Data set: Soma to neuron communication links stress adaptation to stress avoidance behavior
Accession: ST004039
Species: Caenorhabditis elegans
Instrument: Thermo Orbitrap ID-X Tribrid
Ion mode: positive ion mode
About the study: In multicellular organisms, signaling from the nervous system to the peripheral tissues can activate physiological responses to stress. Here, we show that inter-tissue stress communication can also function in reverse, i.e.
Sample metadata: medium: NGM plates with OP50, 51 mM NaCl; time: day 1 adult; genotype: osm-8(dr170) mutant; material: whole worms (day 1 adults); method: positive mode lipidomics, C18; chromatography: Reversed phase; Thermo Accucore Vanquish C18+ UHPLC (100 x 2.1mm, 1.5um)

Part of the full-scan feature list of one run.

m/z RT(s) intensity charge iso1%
772.512 402 2.1e5 1 48
267.120 402 1.1e5 - -
566.441 404 1.6e5 - -
836.579 404 1.1e5 - -
786.564 406 5.3e5 1 44
820.548 406 3.8e5 1 52
774.527 406 1.5e5 - -
430.316 406 1.3e5 - -
759.496 406 1.3e5 - -
421.254 406 1.1e5 - -
829.583 407 8.2e5 1 62
822.564 407 4.9e5 - -
408.259 407 4.6e5 - -
842.577 407 3.4e5 1 44
827.566 407 2.1e5 1 59
1012.326 407 1.5e5 - -
759.747 407 1.3e5 - -
381.188 407 1.3e5 - -
369.188 407 1.3e5 - -
345.191 407 1.2e5 - -
400.342 407 1.1e5 - -
271.115 407 9.8e4 - -
448.290 409 4.5e5 1 28
726.506 409 4.0e5 1 41
1433.915 409 1.6e5 - -
955.610 409 1.5e5 3 187
1012.661 409 1.2e5 3 113
384.383 410 3.5e5 1 29
1434.416 410 9.7e4 - -
714.506 412 3.1e5 1 45
831.592 412 2.6e5 - -
329.157 412 1.8e5 - -
812.521 412 1.5e5 - -
504.316 413 1.8e5 - -
774.505 413 1.6e5 - -
836.519 415 1.8e5 - -
842.590 415 1.2e5 - -
744.517 415 1.0e5 - -
318.227 416 1.8e5 - -
480.280 416 1.7e5 - -
